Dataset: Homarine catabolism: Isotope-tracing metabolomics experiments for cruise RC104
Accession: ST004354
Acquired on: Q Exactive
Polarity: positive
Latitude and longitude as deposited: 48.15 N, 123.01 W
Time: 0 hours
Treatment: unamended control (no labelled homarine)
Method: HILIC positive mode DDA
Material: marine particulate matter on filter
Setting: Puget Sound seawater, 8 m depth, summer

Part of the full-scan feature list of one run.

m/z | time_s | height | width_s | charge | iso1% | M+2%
147.1168 | 97 | 6.6e3 | 12 | - | - | -
460.2760 | 99 | 4.1e4 | 23 | - | - | -
384.2377 | 99 | 2.0e4 | 33 | - | - | -
436.2537 | 99 | 1.2e4 | 18 | - | - | -
468.2108 | 99 | 9.8e3 | 10 | - | - | -
181.1626 | 99 | 7.6e3 | 9 | - | - | -
175.1117 | 99 | 6.6e3 | 19 | - | - | -
211.0964 | 100 | 2.2e4 | 29 | - | - | -
416.2486 | 100 | 1.9e4 | 23 | - | - | -
436.2175 | 100 | 1.5e4 | 39 | - | - | -
101.0601 | 100 | 1.4e4 | 33 | - | - | -
173.0808 | 100 | 1.3e4 | 25 | - | - | -
392.2427 | 100 | 1.2e4 | 30 | - | - | -
237.1331 | 100 | 1.1e4 | 13 | - | - | -
268.2116 | 100 | 1.1e4 | 18 | - | - | -
172.1695 | 100 | 8.8e3 | 16 | - | - | -
138.0661 | 100 | 8.5e3 | 7 | - | - | -
336.2166 | 100 | 8.3e3 | 17 | - | - | -
398.2898 | 102 | 2.0e4 | 27 | - | - | -
249.1694 | 102 | 1.8e4 | 25 | - | - | -
254.1595 | 102 | 1.7e4 | 13 | - | - | -
298.1857 | 102 | 1.7e4 | 16 | - | - | -
552.3012 | 102 | 1.3e4 | 27 | - | - | -
352.2326 | 102 | 1.2e4 | 21 | - | - | -
288.2166 | 102 | 1.1e4 | 18 | - | - | -
191.1277 | 102 | 1.0e4 | 13 | - | - | -
87.0446 | 102 | 9.4e3 | 9 | - | - | -
249.1482 | 102 | 9.2e3 | 24 | - | - | -
225.1483 | 102 | 8.9e3 | 16 | - | - | -
362.2169 | 102 | 8.4e3 | 14 | - | - | -
203.1066 | 102 | 7.2e3 | 33 | - | - | -
306.1907 | 103 | 2.7e4 | 41 | - | - | -
290.1595 | 103 | 2.2e4 | 30 | - | - | -
149.1172 | 103 | 1.5e4 | 24 | - | - | -
336.2013 | 103 | 1.4e4 | 30 | - | - | -
371.1826 | 103 | 1.3e4 | 23 | - | - | -
478.2280 | 103 | 1.2e4 | 15 | - | - | -
332.2064 | 103 | 1.2e4 | 24 | - | - | -
356.1911 | 103 | 1.1e4 | 19 | - | - | -
362.2323 | 103 | 1.1e4 | 28 | - | - | -
163.1116 | 103 | 8.7e3 | 20 | - | - | -
188.1280 | 103 | 8.5e3 | 9 | - | - | -
321.1541 | 105 | 4.4e4 | 22 | - | - | -
372.2224 | 105 | 2.8e4 | 23 | - | - | -
229.1069 | 105 | 2.7e4 | 27 | - | - | -
330.2271 | 105 | 1.7e4 | 22 | - | - | -
211.1328 | 105 | 1.6e4 | 26 | - | - | -
163.0752 | 105 | 1.5e4 | 39 | - | - | -
424.1842 | 105 | 1.2e4 | 6 | - | - | -
179.1065 | 105 | 1.1e4 | 16 | - | - | -
237.1847 | 105 | 1.0e4 | 16 | - | - | -
494.2595 | 105 | 9.2e3 | 25 | - | - | -
127.0867 | 105 | 7.3e3 | 10 | - | - | -
370.2584 | 106 | 2.4e4 | 29 | - | - | -
149.0597 | 106 | 2.1e4 | 27 | - | - | -
197.1171 | 106 | 1.7e4 | 30 | - | - | -
318.1908 | 106 | 1.5e4 | 32 | - | - | -
239.1276 | 106 | 1.3e4 | 35 | - | - | -
73.0654 | 106 | 1.3e4 | 24 | - | - | -
137.0960 | 106 | 1.3e4 | 36 | - | - | -
340.1961 | 106 | 1.2e4 | 31 | - | - | -
291.1434 | 106 | 1.2e4 | 9 | - | - | -
133.1012 | 106 | 1.0e4 | 39 | - | - | -
281.1745 | 106 | 8.8e3 | 21 | - | - | -
394.2068 | 107 | 2.0e4 | 20 | - | - | -
432.2802 | 107 | 1.8e4 | 23 | - | - | -
294.1543 | 107 | 1.6e4 | 24 | - | - | -
258.1698 | 107 | 1.5e4 | 48 | - | - | -
274.2010 | 107 | 1.5e4 | 23 | - | - | -
308.2064 | 107 | 1.5e4 | 36 | - | - | -
311.2213 | 107 | 1.4e4 | 18 | - | - | -
105.0702 | 107 | 1.3e4 | 45 | - | - | -
378.2118 | 107 | 1.3e4 | 36 | - | - | -
229.1433 | 107 | 1.2e4 | 19 | - | - | -
346.2220 | 107 | 1.2e4 | 43 | - | - | -
184.1695 | 107 | 1.2e4 | 47 | - | - | -
117.0912 | 107 | 1.1e4 | 9 | - | - | -
506.2595 | 107 | 1.1e4 | 22 | - | - | -
354.2271 | 107 | 9.3e3 | 22 | - | - | -
267.1588 | 107 | 9.3e3 | 25 | - | - | -
344.2065 | 107 | 9.2e3 | 13 | - | - | -
340.2324 | 107 | 8.4e3 | 22 | - | - | -
216.1957 | 107 | 7.8e3 | 12 | - | - | -
373.3169 | 109 | 4.0e4 | 24 | - | - | -
388.2536 | 109 | 3.6e4 | 23 | - | - | -
210.1698 | 109 | 3.6e4 | 18 | - | - | -
331.1902 | 109 | 1.5e4 | 29 | - | - | -
342.2270 | 109 | 1.4e4 | 39 | - | - | -
341.2260 | 109 | 1.3e4 | 14 | - | - | -
209.1536 | 109 | 1.0e4 | 29 | - | - | -
218.1385 | 109 | 9.4e3 | 13 | - | - | -
179.1177 | 109 | 8.7e3 | 10 | - | - | -
199.1692 | 109 | 8.7e3 | 12 | - | - | -
352.2116 | 109 | 8.6e3 | 28 | - | - | -
120.9724 | 109 | 7.9e3 | 11 | - | - | -
286.2011 | 109 | 6.8e3 | 9 | - | - | -
422.2380 | 110 | 2.7e4 | 20 | - | - | -
304.2115 | 110 | 1.3e4 | 23 | - | - | -
327.2009 | 110 | 1.3e4 | 14 | - | - | -
450.2331 | 110 | 1.1e4 | 25 | - | - | -
482.2592 | 110 | 1.1e4 | 19 | - | - | -
314.2168 | 110 | 9.8e3 | 7 | - | - | -
387.2486 | 112 | 2.6e4 | 20 | - | - | -
272.1853 | 112 | 1.7e4 | 35 | - | - | -
278.1595 | 112 | 1.5e4 | 35 | - | - | -
249.1361 | 112 | 1.5e4 | 15 | - | - | -
532.2961 | 112 | 1.5e4 | 18 | - | - | -
123.1169 | 112 | 1.3e4 | 35 | - | - | -
165.0909 | 112 | 1.3e4 | 32 | - | - | -
554.4273 | 112 | 1.0e4 | 24 | - | - | -
181.1222 | 112 | 1.0e4 | 34 | - | - | -
326.2070 | 113 | 2.8e4 | 21 | - | - | -
246.2425 | 113 | 2.4e4 | 41 | - | - | -
279.1700 | 113 | 2.3e4 | 17 | - | - | -
290.1958 | 113 | 2.2e4 | 26 | - | - | -
276.1805 | 113 | 1.7e4 | 30 | - | - | -
158.1175 | 113 | 1.7e4 | 35 | - | - | -
555.4112 | 113 | 1.6e4 | 28 | - | - | -
297.2169 | 113 | 1.4e4 | 23 | - | - | -
326.1805 | 113 | 1.3e4 | 18 | - | - | -
141.0909 | 113 | 1.0e4 | 22 | - | - | -
193.1223 | 113 | 9.7e3 | 13 | - | - | -
154.1225 | 113 | 9.6e3 | 13 | - | - | -
123.9408 | 113 | 9.3e3 | 12 | - | - | -
123.0805 | 115 | 3.5e4 | 34 | - | - | -
468.2437 | 115 | 2.0e4 | 32 | - | - | -
312.2012 | 115 | 1.8e4 | 26 | - | - | -
169.1222 | 115 | 1.7e4 | 36 | - | - | -
121.1013 | 115 | 1.6e4 | 36 | - | - | -
139.1116 | 115 | 1.2e4 | 29 | - | - | -
363.2041 | 115 | 1.1e4 | 6 | - | - | -
270.1908 | 115 | 1.1e4 | 14 | - | - | -
228.1229 | 115 | 1.1e4 | 20 | - | - | -
316.1751 | 115 | 9.7e3 | 11 | - | - | -
426.2480 | 115 | 8.2e3 | 9 | - | - | -
283.1748 | 116 | 4.1e4 | 20 | - | - | -
183.1015 | 116 | 2.5e4 | 43 | - | - | -
143.1066 | 116 | 1.6e4 | 30 | - | - | -
153.0909 | 116 | 1.6e4 | 40 | - | - | -
223.1174 | 116 | 1.2e4 | 8 | - | - | -
116.1072 | 116 | 1.1e4 | 24 | - | - | -
273.1805 | 116 | 1.1e4 | 21 | - | - | -
125.0597 | 116 | 8.5e3 | 14 | - | - | -
213.1232 | 118 | 4.2e4 | 19 | - | - | -
128.0706 | 118 | 3.3e4 | 22 | - | - | -
316.2116 | 118 | 2.5e4 | 41 | - | - | -
376.1960 | 118 | 2.0e4 | 20 | - | - | -
320.2064 | 118 | 1.4e4 | 42 | - | - | -
148.9933 | 118 | 1.3e4 | 14 | - | - | -
201.1232 | 118 | 1.2e4 | 16 | - | - | -
454.2906 | 118 | 1.2e4 | 15 | - | - | -
241.1431 | 118 | 1.2e4 | 23 | - | - | -
228.1592 | 118 | 1.1e4 | 11 | - | - | -
200.1644 | 118 | 1.0e4 | 24 | - | - | -
195.0877 | 118 | 1.0e4 | 15 | - | - | -
220.1694 | 118 | 1.0e4 | 16 | - | - | -
311.2325 | 118 | 9.6e3 | 8 | - | - | -
334.2221 | 118 | 9.1e3 | 8 | - | - | -
172.1330 | 119 | 2.8e4 | 38 | - | - | -
334.1855 | 119 | 2.5e4 | 22 | - | - | -
386.3123 | 119 | 2.4e4 | 30 | - | - | -
260.1854 | 119 | 1.7e4 | 24 | - | - | -
348.1648 | 119 | 1.7e4 | 14 | - | - | -
326.2162 | 119 | 1.7e4 | 22 | - | - | -
186.1487 | 119 | 1.6e4 | 42 | - | - | -
256.2017 | 119 | 1.4e4 | 15 | - | - | -
125.0961 | 119 | 1.3e4 | 47 | - | - | -
209.1382 | 119 | 1.3e4 | 18 | - | - | -
151.1116 | 119 | 1.2e4 | 32 | - | - | -
271.1174 | 119 | 1.1e4 | 11 | - | - | -
157.1416 | 119 | 1.1e4 | 20 | - | - | -
214.1436 | 119 | 1.0e4 | 26 | - | - | -
245.1857 | 120 | 4.0e4 | 21 | - | - | -
386.2644 | 120 | 2.2e4 | 18 | - | - | -
342.2383 | 120 | 2.0e4 | 44 | - | - | -
366.1755 | 120 | 1.7e4 | 40 | - | - | -
109.0650 | 120 | 1.6e4 | 46 | - | - | -
149.0960 | 120 | 1.4e4 | 42 | - | - | -
160.0967 | 120 | 1.4e4 | 19 | - | - | -
439.3274 | 120 | 1.2e4 | 21 | - | - | -
139.0753 | 120 | 9.7e3 | 27 | - | - | -
174.1488 | 121 | 1.9e4 | 29 | - | - | -
168.1017 | 121 | 1.4e4 | 10 | - | - | -
306.1543 | 121 | 1.3e4 | 11 | - | - | -
288.1802 | 121 | 1.1e4 | 44 | - | - | -
179.1065 | 121 | 1.0e4 | 10 | - | - | -
201.1596 | 123 | 3.8e4 | 20 | - | - | -
185.1171 | 123 | 2.9e4 | 26 | - | - | -
265.1544 | 123 | 1.9e4 | 25 | - | - | -
442.2279 | 123 | 1.9e4 | 27 | - | - | -
111.0807 | 123 | 1.8e4 | 47 | - | - | -
442.2582 | 123 | 1.8e4 | 17 | - | - | -
284.2062 | 123 | 1.5e4 | 15 | - | - | -
382.2068 | 123 | 1.4e4 | 42 | - | - | -
487.3850 | 123 | 1.2e4 | 14 | - | - | -
292.2114 | 123 | 1.1e4 | 18 | - | - | -
440.2121 | 123 | 9.8e3 | 14 | - | - | -
220.1541 | 124 | 1.6e4 | 18 | - | - | -
314.2434 | 124 | 1.6e4 | 17 | - | - | -
144.1018 | 124 | 1.2e4 | 13 | - | - | -
97.0652 | 126 | 4.5e4 | 26 | - | - | -
326.2434 | 126 | 2.5e4 | 31 | - | - | -
152.1280 | 126 | 2.4e4 | 35 | - | - | -
312.2284 | 126 | 1.3e4 | 26 | - | - | -
580.4062 | 126 | 1.1e4 | 11 | - | - | -
428.3114 | 127 | 2.2e4 | 14 | - | - | -
250.1201 | 127 | 1.9e4 | 15 | - | - | -
422.2014 | 127 | 1.9e4 | 22 | - | - | -
126.0914 | 127 | 1.4e4 | 30 | - | - | -
342.2106 | 127 | 1.3e4 | 21 | - | - | -
120.9723 | 127 | 1.2e4 | 11 | - | - | -
111.0443 | 127 | 1.1e4 | 26 | - | - | -
701.4928 | 127 | 1.1e4 | 14 | - | - | -
166.0861 | 127 | 9.5e3 | 8 | - | - | -
230.1748 | 129 | 4.5e4 | 14 | - | - | -
219.0567 | 129 | 3.5e4 | 16 | - | - | -
467.3224 | 129 | 3.3e4 | 30 | - | - | -
550.3957 | 129 | 3.1e4 | 19 | - | - | -
248.1853 | 129 | 3.0e4 | 22 | - | - | -
109.1014 | 129 | 2.7e4 | 52 | - | - | -
323.1694 | 129 | 1.1e4 | 11 | - | - | -
380.1911 | 129 | 9.3e3 | 12 | - | - | -
327.1909 | 130 | 3.3e4 | 12 | - | - | -
360.2487 | 130 | 2.0e4 | 16 | - | - | -
275.2326 | 130 | 2.0e4 | 11 | - | - | -
300.2278 | 130 | 2.0e4 | 14 | - | - | -
165.0701 | 130 | 1.6e4 | 74 | - | - | -
263.1421 | 130 | 1.5e4 | 20 | - | - | -
213.1462 | 130 | 1.5e4 | 11 | - | - | -
696.5376 | 131 | 3.9e4 | 21 | 1 | 41 | -
588.4089 | 131 | 3.8e4 | 24 | - | - | -
60.0644 | 131 | 3.6e4 | 28 | - | - | -
430.2907 | 131 | 3.0e4 | 26 | - | - | -
172.0966 | 131 | 1.8e4 | 23 | - | - | -
369.2856 | 131 | 1.8e4 | 19 | - | - | -
475.3249 | 131 | 8.6e3 | 10 | - | - | -
212.1643 | 132 | 4.3e4 | 14 | - | - | -
324.1649 | 132 | 4.2e4 | 15 | - | - | -
187.1439 | 132 | 3.8e4 | 17 | - | - | -
397.3028 | 132 | 2.8e4 | 29 | - | - | -
471.3257 | 132 | 2.7e4 | 16 | - | - | -
128.1070 | 132 | 2.5e4 | 29 | - | - | -
386.2014 | 132 | 2.3e4 | 12 | - | - | -
287.1960 | 132 | 2.0e4 | 9 | - | - | -
322.2121 | 132 | 1.9e4 | 16 | - | - | -
514.3959 | 132 | 1.8e4 | 27 | - | - | -
203.1501 | 132 | 1.8e4 | 18 | - | - | -
140.1069 | 132 | 1.8e4 | 27 | - | - | -
288.2892 | 132 | 1.2e4 | 25 | - | - | -
512.3802 | 134 | 3.4e4 | 21 | - | - | -
246.1697 | 134 | 2.8e4 | 15 | - | - | -
394.1702 | 134 | 2.7e4 | 16 | - | - | -
498.3645 | 134 | 1.8e4 | 16 | - | - | -
323.2519 | 134 | 1.3e4 | 15 | - | - | -
436.3416 | 134 | 1.2e4 | 9 | - | - | -
114.4073 | 135 | 2.9e4 | 14 | - | - | -
283.1383 | 135 | 2.8e4 | 12 | - | - | -
362.2643 | 135 | 2.4e4 | 13 | - | - | -
329.1202 | 135 | 2.2e4 | 9 | - | - | -
217.0886 | 135 | 1.6e4 | 11 | - | - | -
114.0687 | 135 | 1.6e4 | 16 | - | - | -
65.0267 | 135 | 1.4e4 | 8 | - | - | -
257.1857 | 136 | 3.1e4 | 11 | - | - | -
113.7768 | 136 | 3.0e4 | 16 | - | - | -
95.0495 | 136 | 2.5e4 | 80 | - | - | -
500.3801 | 136 | 2.4e4 | 15 | - | - | -
247.1649 | 136 | 2.1e4 | 19 | - | - | -
60.0451 | 136 | 2.0e4 | 25 | - | - | -
515.3798 | 136 | 2.0e4 | 18 | - | - | -
111.0394 | 136 | 1.5e4 | 16 | - | - | -
370.2695 | 136 | 1.3e4 | 18 | - | - | -
75.0559 | 136 | 1.2e4 | 9 | - | - | -
400.2994 | 138 | 3.0e4 | 15 | - | - | -
115.0978 | 138 | 2.7e4 | 11 | - | - | -
351.2161 | 138 | 2.2e4 | 9 | - | - | -
484.3012 | 138 | 2.1e4 | 7 | - | - | -
285.7144 | 138 | 2.1e4 | 9 | - | - | -
208.1331 | 138 | 2.0e4 | 20 | - | - | -
249.1264 | 138 | 1.4e4 | 7 | - | - | -
373.2440 | 138 | 1.1e4 | 12 | - | - | -
402.2958 | 139 | 4.2e4 | 14 | - | - | -
184.1331 | 139 | 3.9e4 | 11 | - | - | -
282.1543 | 139 | 2.6e4 | 23 | - | - | -
400.2916 | 139 | 2.2e4 | 13 | - | - | -
151.0865 | 139 | 2.1e4 | 16 | - | - | -
288.1437 | 139 | 2.0e4 | 19 | - | - | -
114.0693 | 139 | 1.9e4 | 5 | - | - | -
451.4252 | 139 | 1.6e4 | 16 | - | - | -
513.3644 | 141 | 4.2e4 | 11 | - | - | -
582.4219 | 141 | 2.9e4 | 33 | - | - | -
331.2700 | 141 | 2.6e4 | 9 | - | - | -
126.0550 | 141 | 2.5e4 | 21 | - | - | -
244.2632 | 141 | 2.5e4 | 19 | - | - | -
275.1122 | 141 | 2.4e4 | 6 | - | - | -
423.2959 | 141 | 1.7e4 | 13 | - | - | -
342.1754 | 142 | 4.0e4 | 11 | - | - | -
217.1544 | 142 | 3.7e4 | 13 | - | - | -
323.1962 | 142 | 3.5e4 | 4 | - | - | -
211.0964 | 142 | 3.5e4 | 7 | - | - | -
431.2750 | 142 | 2.8e4 | 6 | - | - | -
315.3003 | 142 | 2.8e4 | 17 | - | - | -
499.3486 | 142 | 2.7e4 | 6 | - | - | -
368.2425 | 142 | 2.5e4 | 16 | - | - | -
129.1022 | 142 | 2.5e4 | 18 | - | - | -
402.2329 | 142 | 2.4e4 | 5 | - | - | -
310.1492 | 142 | 2.2e4 | 10 | - | - | -
113.0599 | 142 | 2.0e4 | 36 | - | - | -
295.1649 | 143 | 4.2e4 | 8 | - | - | -
327.2273 | 143 | 4.1e4 | 11 | - | - | -
356.7557 | 143 | 4.0e4 | 7 | - | - | -
313.2117 | 143 | 4.0e4 | 6 | - | - | -
242.1385 | 143 | 3.7e4 | 7 | - | - | -
95.0859 | 143 | 3.5e4 | 8 | - | - | -
361.2327 | 143 | 3.5e4 | 6 | - | - | -
382.1704 | 143 | 3.4e4 | 4 | - | - | -
201.1120 | 143 | 3.3e4 | 8 | - | - | -
123.0806 | 143 | 3.3e4 | 6 | - | - | -
91.0547 | 143 | 3.2e4 | 64 | - | - | -
472.3011 | 143 | 3.1e4 | 6 | - | - | -
369.2493 | 143 | 3.0e4 | 17 | - | - | -
551.3798 | 143 | 3.0e4 | 11 | - | - | -
260.1496 | 143 | 2.8e4 | 11 | - | - | -
264.1802 | 143 | 2.8e4 | 7 | - | - | -
571.4061 | 143 | 2.8e4 | 7 | - | - | -
200.1280 | 143 | 2.6e4 | 14 | - | - | -
330.2384 | 143 | 2.5e4 | 4 | - | - | -
336.2277 | 143 | 2.5e4 | 12 | - | - | -
127.0866 | 143 | 2.3e4 | 14 | - | - | -
255.1700 | 143 | 2.3e4 | 8 | - | - | -
142.1226 | 143 | 2.2e4 | 26 | - | - | -
566.3909 | 143 | 2.2e4 | 6 | - | - | -
120.0809 | 143 | 2.1e4 | 16 | - | - | -
428.2750 | 143 | 2.1e4 | 31 | - | - | -
107.0858 | 143 | 2.0e4 | 18 | - | - | -
338.2069 | 143 | 1.9e4 | 14 | - | - | -
404.2752 | 144 | 4.3e4 | 3 | - | - | -
124.1121 | 144 | 4.3e4 | 4 | - | - | -
112.0759 | 144 | 4.2e4 | 46 | - | - | -
289.2230 | 144 | 4.2e4 | 4 | - | - | -
242.6780 | 144 | 4.2e4 | 6 | - | - | -
482.3333 | 144 | 4.0e4 | 6 | - | - | -
359.2172 | 144 | 4.0e4 | 6 | - | - | -
299.2199 | 144 | 3.8e4 | 7 | - | - | -
401.2754 | 144 | 3.7e4 | 6 | - | - | -
166.0862 | 144 | 3.7e4 | 10 | - | - | -
169.0858 | 144 | 3.5e4 | 7 | - | - | -
278.1594 | 144 | 3.4e4 | 4 | - | - | -
357.2015 | 144 | 3.4e4 | 4 | - | - | -
430.3019 | 144 | 3.4e4 | 7 | - | - | -
516.3752 | 144 | 3.2e4 | 4 | - | - | -
98.0604 | 144 | 3.2e4 | 13 | - | - | -
246.1333 | 144 | 3.2e4 | 13 | - | - | -
218.1385 | 144 | 3.1e4 | 21 | - | - | -
517.3591 | 144 | 3.1e4 | 6 | - | - | -
413.2878 | 144 | 3.1e4 | 6 | - | - | -
198.1124 | 144 | 3.0e4 | 7 | - | - | -
326.1805 | 144 | 3.0e4 | 4 | - | - | -
469.8300 | 144 | 2.8e4 | 4 | - | - | -
245.1493 | 144 | 2.8e4 | 10 | - | - | -
228.1229 | 144 | 2.8e4 | 6 | - | - | -
584.4013 | 144 | 2.7e4 | 4 | - | - | -
360.2488 | 144 | 2.7e4 | 7 | - | - | -
582.3856 | 144 | 2.6e4 | 4 | - | - | -
262.1646 | 144 | 2.6e4 | 8 | - | - | -
240.1227 | 144 | 2.5e4 | 7 | - | - | -
94.5459 | 144 | 2.5e4 | 36 | - | - | -
304.1751 | 144 | 2.4e4 | 4 | - | - | -
182.1175 | 144 | 2.4e4 | 49 | - | - | -
385.2441 | 144 | 2.4e4 | 4 | - | - | -
186.1123 | 144 | 2.3e4 | 15 | - | - | -
711.5005 | 144 | 2.1e4 | 4 | - | - | -
216.1229 | 144 | 2.0e4 | 10 | - | - | -
415.2909 | 144 | 1.9e4 | 21 | - | - | -
223.0963 | 144 | 1.9e4 | 13 | - | - | -
131.0896 | 144 | 1.7e4 | 26 | - | - | -
103.0393 | 144 | 1.5e4 | 11 | - | - | -
412.7958 | 145 | 4.0e4 | 10 | - | - | -
318.2383 | 145 | 3.7e4 | 4 | - | - | -
331.2222 | 145 | 3.7e4 | 5 | - | - | -
355.2335 | 145 | 3.4e4 | 4 | - | - | -
226.1435 | 145 | 3.4e4 | 6 | - | - | -
394.2308 | 145 | 3.2e4 | 4 | - | - | -
228.1593 | 145 | 2.9e4 | 13 | - | - | -
67.0549 | 145 | 2.3e4 | 31 | - | - | -
223.1439 | 145 | 2.3e4 | 5 | - | - | -
155.1065 | 145 | 2.1e4 | 53 | - | - | -
202.1072 | 145 | 2.0e4 | 10 | - | - | -
456.3063 | 145 | 1.8e4 | 11 | - | - | -
124.0412 | 146 | 3.9e4 | 50 | - | - | -
329.2795 | 146 | 1.9e4 | 38 | - | - | -
204.1706 | 148 | 2.9e4 | 14 | - | - | -
186.9439 | 148 | 2.4e4 | 56 | - | - | -
180.0443 | 148 | 2.0e4 | 28 | - | - | -
356.2176 | 148 | 1.3e4 | 7 | - | - | -
156.9905 | 148 | 1.3e4 | 39 | - | - | -
143.1542 | 149 | 1.1e4 | 25 | - | - | -
275.0907 | 149 | 1.0e4 | 57 | - | - | -
206.0249 | 149 | 8.1e3 | 25 | - | - | -
165.0676 | 150 | 3.6e4 | 58 | - | - | -
175.1440 | 150 | 1.4e4 | 38 | - | - | -
